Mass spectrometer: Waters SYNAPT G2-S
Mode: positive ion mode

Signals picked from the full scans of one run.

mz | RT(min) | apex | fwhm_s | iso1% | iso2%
776.793 | 11.97 | 5.0e2 | 133 | - | -
789.589 | 11.97 | 4.8e2 | 68 | - | -
277.105 | 11.97 | 4.4e2 | 141 | - | -
588.805 | 11.97 | 4.1e2 | 48 | - | -
329.157 | 11.97 | 3.5e2 | 141 | - | -
149.023 | 11.97 | 3.5e2 | 41 | - | -
437.165 | 11.97 | 3.2e2 | 43 | - | -
190.099 | 11.97 | 2.9e2 | 40 | - | -
637.247 | 11.97 | 2.1e2 | 56 | - | -
485.300 | 12.05 | 1.3e3 | 20 | - | -
152.119 | 12.05 | 7.7e2 | 80 | - | -
289.068 | 12.05 | 5.5e2 | 65 | - | -
441.107 | 12.05 | 5.0e2 | 40 | - | -
333.151 | 12.05 | 4.2e2 | 166 | - | -
705.514 | 12.05 | 4.0e2 | 28 | - | -
136.049 | 12.05 | 3.6e2 | 52 | - | -
190.134 | 12.05 | 3.4e2 | 73 | - | -
165.049 | 12.05 | 2.7e2 | 32 | - | -
213.146 | 12.11 | 1.1e3 | 252 | - | -
405.172 | 12.11 | 1.1e3 | 52 | - | -
669.464 | 12.11 | 9.8e2 | 16 | 62 | -
150.128 | 12.11 | 5.9e2 | 182 | - | -
250.178 | 12.11 | 4.8e2 | 93 | - | -
138.092 | 12.11 | 4.1e2 | 68 | - | -
139.087 | 12.11 | 4.1e2 | 205 | - | -
259.153 | 12.11 | 3.4e2 | 25 | - | -
135.093 | 12.11 | 3.3e2 | 41 | - | -
353.079 | 12.11 | 3.0e2 | 76 | - | -
382.112 | 12.11 | 2.8e2 | 35 | - | -
360.359 | 12.11 | 2.5e2 | 25 | - | -
355.154 | 12.19 | 8.4e2 | 20 | - | -
185.115 | 12.19 | 6.9e2 | 263 | - | -
377.121 | 12.19 | 6.7e2 | 106 | - | -
421.147 | 12.19 | 5.9e2 | 125 | - | -
376.218 | 12.19 | 4.7e2 | 90 | - | -
250.868 | 12.19 | 3.9e2 | 105 | - | -
354.894 | 12.19 | 3.7e2 | 33 | - | -
168.113 | 12.19 | 2.9e2 | 88 | - | -
307.188 | 12.19 | 2.3e2 | 28 | - | -
125.108 | 12.24 | 1.3e3 | 240 | - | -
297.240 | 12.24 | 1.0e3 | 133 | - | -
259.116 | 12.24 | 5.7e2 | 65 | - | -
318.124 | 12.24 | 4.4e2 | 170 | - | -
164.144 | 12.24 | 4.3e2 | 97 | - | -
178.160 | 12.24 | 4.2e2 | 101 | - | -
161.108 | 12.24 | 3.3e2 | 23 | - | -
102.128 | 12.24 | 2.9e2 | 25 | - | -
400.219 | 12.24 | 2.9e2 | 28 | - | -
213.111 | 12.32 | 1.7e3 | 162 | - | -
257.136 | 12.32 | 1.7e3 | 230 | - | -
125.091 | 12.32 | 8.8e2 | 165 | - | -
290.073 | 12.32 | 6.2e2 | 72 | - | -
831.683 | 12.32 | 5.2e2 | 45 | - | -
360.362 | 12.32 | 4.8e2 | 227 | - | -
350.252 | 12.32 | 4.2e2 | 56 | - | -
349.183 | 12.32 | 4.2e2 | 52 | - | -
333.337 | 12.32 | 4.1e2 | 25 | - | -
846.702 | 12.32 | 3.5e2 | 41 | - | -
231.252 | 12.32 | 3.3e2 | 40 | - | -
261.131 | 12.38 | 1.3e3 | 252 | - | -
285.131 | 12.38 | 7.2e2 | 183 | - | -
215.089 | 12.38 | 7.0e2 | 182 | - | -
289.126 | 12.38 | 6.8e2 | 105 | - | -
108.081 | 12.38 | 6.4e2 | 82 | - | -
245.136 | 12.38 | 5.0e2 | 85 | - | -
435.167 | 12.38 | 4.4e2 | 101 | - | -
677.482 | 12.38 | 4.3e2 | 41 | - | -
243.939 | 12.38 | 4.3e2 | 33 | - | -
312.259 | 12.38 | 3.3e2 | 53 | - | -
599.845 | 12.38 | 2.6e2 | 40 | - | -
692.836 | 12.38 | 2.4e2 | 20 | - | -
638.214 | 12.44 | 1.9e3 | 15 | - | -
136.112 | 12.44 | 9.1e2 | 218 | - | -
220.111 | 12.44 | 3.9e2 | 28 | - | -
269.137 | 12.44 | 3.1e2 | 80 | - | -
174.128 | 12.52 | 1.1e3 | 239 | - | -
158.097 | 12.52 | 1.1e3 | 227 | - | -
233.079 | 12.52 | 1.1e3 | 113 | - | -
354.285 | 12.52 | 9.1e2 | 145 | - | -
239.089 | 12.52 | 7.0e2 | 185 | - | -
708.360 | 12.52 | 6.1e2 | 20 | - | -
682.797 | 12.52 | 5.4e2 | 150 | - | -
153.114 | 12.52 | 4.9e2 | 98 | - | -
216.127 | 12.52 | 4.8e2 | 24 | - | -
343.172 | 12.52 | 4.7e2 | 45 | - | -
691.486 | 12.52 | 4.3e2 | 25 | - | -
361.242 | 12.52 | 3.8e2 | 32 | - | -
698.985 | 12.52 | 3.5e2 | 17 | - | -
673.686 | 12.52 | 3.4e2 | 17 | - | -
658.676 | 12.58 | 8.2e2 | 17 | - | -
162.103 | 12.58 | 7.8e2 | 97 | - | -
669.325 | 12.58 | 7.8e2 | 28 | 82 | -
175.133 | 12.58 | 6.6e2 | 65 | - | -
373.220 | 12.58 | 6.2e2 | 90 | - | -
635.679 | 12.58 | 5.4e2 | 17 | - | -
644.696 | 12.58 | 5.1e2 | 21 | 158 | -
449.198 | 12.58 | 4.4e2 | 145 | - | -
262.180 | 12.58 | 3.9e2 | 170 | - | -
114.092 | 12.58 | 3.5e2 | 85 | - | -
317.121 | 12.66 | 2.3e3 | 239 | - | -
